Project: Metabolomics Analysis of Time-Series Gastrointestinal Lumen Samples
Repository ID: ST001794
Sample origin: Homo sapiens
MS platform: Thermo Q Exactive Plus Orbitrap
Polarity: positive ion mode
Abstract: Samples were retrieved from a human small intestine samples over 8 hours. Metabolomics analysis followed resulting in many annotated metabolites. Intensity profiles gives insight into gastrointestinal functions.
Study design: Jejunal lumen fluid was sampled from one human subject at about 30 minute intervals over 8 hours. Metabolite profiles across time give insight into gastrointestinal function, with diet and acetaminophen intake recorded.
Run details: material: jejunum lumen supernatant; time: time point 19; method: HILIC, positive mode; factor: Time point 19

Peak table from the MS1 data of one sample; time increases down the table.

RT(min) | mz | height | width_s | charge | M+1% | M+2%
12.27 | 214.1159 | 1.3e5 | 3 | - | - | -
12.27 | 75.1000 | 1.1e6 | 11 | - | - | -
12.27 | 83.0606 | 3.9e5 | 55 | - | - | -
12.28 | 135.1019 | 7.0e5 | 259 | - | - | -
12.28 | 80.0497 | 1.5e5 | 11 | - | - | -
12.30 | 236.9078 | 1.3e5 | 3 | - | - | -
12.30 | 214.0998 | 1.2e6 | 46 | - | - | -
12.31 | 214.9571 | 1.5e5 | 5 | - | - | -
12.31 | 213.2288 | 1.3e5 | 11 | - | - | -
12.32 | 105.0450 | 2.5e5 | 17 | - | - | -
12.32 | 143.1547 | 2.5e5 | 71 | - | - | -
12.32 | 142.0042 | 1.9e5 | 8 | - | - | -
12.32 | 77.0387 | 1.9e6 | 5 | - | - | -
12.32 | 158.0304 | 1.5e5 | 4 | - | - | -
12.33 | 98.0967 | 1.6e5 | 16 | - | - | -
12.35 | 111.0920 | 1.5e6 | 5 | - | - | -
12.35 | 77.0387 | 1.9e6 | 3 | 1 | 7 | -
12.35 | 214.0677 | 2.1e5 | 6 | - | - | -
12.36 | 114.0917 | 6.0e5 | 46 | - | - | -
12.38 | 90.9769 | 1.4e5 | 13 | - | - | -
12.40 | 77.0388 | 1.9e6 | 4 | - | - | -
12.40 | 125.9866 | 5.9e5 | 15 | - | - | -
12.40 | 75.0937 | 1.5e5 | 45 | - | - | -
12.41 | 214.1457 | 6.9e5 | 9 | - | - | -
12.41 | 114.0917 | 6.4e5 | 23 | - | - | -
12.42 | 214.1129 | 1.5e5 | 9 | - | - | -
12.43 | 60.0448 | 8.1e5 | 4 | - | - | -
12.43 | 214.0320 | 6.9e5 | 7 | - | - | -
12.43 | 88.1123 | 6.0e5 | 2 | - | - | -
12.43 | 77.0375 | 1.8e5 | 8 | - | - | -
12.44 | 111.0920 | 1.5e6 | 7 | - | - | -
12.44 | 214.0711 | 2.8e5 | 29 | - | - | -
12.44 | 243.2438 | 1.6e5 | 26 | - | - | -
12.48 | 77.0387 | 1.8e6 | 2 | - | - | -
12.49 | 149.0237 | 1.3e5 | 1 | - | - | -
12.49 | 88.1123 | 6.3e5 | 5 | - | - | -
12.50 | 105.0450 | 2.3e5 | 47 | - | - | -
12.50 | 60.0448 | 7.7e5 | 4 | - | - | -
12.50 | 78.0422 | 1.4e5 | 8 | - | - | -
12.50 | 214.1156 | 1.3e5 | 2 | - | - | -
12.53 | 214.0301 | 6.1e5 | 4 | - | - | -
12.53 | 142.0042 | 2.0e5 | 15 | - | - | -
12.53 | 213.2286 | 1.4e5 | 13 | - | - | -
12.53 | 214.9573 | 1.4e5 | 8 | - | - | -
12.55 | 214.0362 | 3.7e5 | 4 | - | - | -
12.55 | 60.0448 | 7.7e5 | 4 | - | - | -
12.56 | 214.1505 | 4.9e5 | 3 | - | - | -
12.56 | 111.0920 | 1.5e6 | 7 | - | - | -
12.56 | 122.0968 | 1.0e6 | 23 | - | - | -
12.56 | 185.1655 | 2.3e5 | 98 | - | - | -
12.56 | 74.0847 | 2.2e5 | 22 | - | - | -
12.56 | 169.1705 | 1.9e5 | 63 | - | - | -
12.56 | 215.1058 | 1.4e5 | 4 | - | - | -
12.57 | 139.1234 | 1.3e6 | 16 | - | - | -
12.57 | 144.9826 | 5.9e5 | 85 | - | - | -
12.57 | 61.0400 | 3.7e5 | 13 | - | - | -
12.58 | 95.0494 | 6.3e5 | 43 | - | - | -
12.62 | 115.1233 | 6.2e5 | 153 | - | - | -
12.62 | 78.0421 | 1.5e5 | 9 | - | - | -
12.62 | 100.0776 | 1.3e5 | 10 | - | - | -
12.62 | 118.0866 | 1.8e6 | 4 | - | - | -
12.62 | 111.0920 | 1.7e6 | 13 | - | - | -
12.62 | 88.1123 | 6.8e5 | 8 | - | - | -
12.63 | 139.1234 | 1.3e6 | 11 | - | - | -
12.63 | 122.0968 | 1.1e6 | 3 | - | - | -
12.64 | 210.1976 | 2.3e5 | 100 | - | - | -
12.65 | 214.0304 | 5.8e5 | 6 | - | - | -
12.66 | 141.1390 | 5.7e5 | 81 | - | - | -
12.68 | 88.1123 | 6.5e5 | 6 | - | - | -
12.68 | 214.1503 | 4.7e5 | 6 | - | - | -
12.68 | 78.0422 | 1.3e5 | 2 | - | - | -
12.69 | 141.9590 | 8.3e5 | 30 | - | - | -
12.69 | 97.9690 | 1.5e5 | 14 | - | - | -
12.70 | 214.1446 | 4.7e5 | 2 | - | - | -
12.71 | 118.0865 | 1.9e6 | 4 | - | - | -
12.71 | 77.0387 | 1.8e6 | 3 | - | - | -
12.71 | 142.0041 | 1.9e5 | 4 | - | - | -
12.71 | 241.2279 | 1.5e5 | 10 | - | - | -
12.72 | 213.2287 | 1.3e5 | 5 | - | - | -
12.73 | 214.1163 | 1.7e5 | 11 | - | - | -
12.74 | 214.1023 | 1.1e6 | 18 | - | - | -
12.74 | 214.0296 | 4.0e5 | 4 | - | - | -
12.75 | 60.0447 | 9.1e5 | 6 | - | - | -
12.75 | 74.0852 | 1.9e5 | 7 | - | - | -
12.76 | 74.0996 | 2.0e5 | 1 | - | - | -
12.81 | 139.1234 | 1.2e6 | 4 | - | - | -
12.81 | 142.0041 | 2.1e5 | 5 | - | - | -
12.81 | 118.0865 | 1.7e6 | 3 | - | - | -
12.81 | 116.1073 | 5.9e5 | 8 | - | - | -
12.81 | 83.0606 | 5.5e5 | 33 | - | - | -
12.82 | 117.1389 | 2.5e5 | 93 | - | - | -
12.84 | 77.0386 | 1.6e6 | 4 | - | - | -
12.84 | 139.1234 | 1.2e6 | 8 | 1 | 11 | -
12.85 | 214.0361 | 4.3e5 | 2 | - | - | -
12.86 | 90.0916 | 2.0e6 | 5 | - | - | -
12.86 | 60.0447 | 9.4e5 | 3 | - | - | -
12.88 | 60.0447 | 8.2e5 | 2 | - | - | -
12.90 | 214.1511 | 3.6e5 | 3 | - | - | -
12.91 | 122.0967 | 1.1e6 | 2 | - | - | -
12.93 | 90.0916 | 1.8e6 | 10 | - | - | -
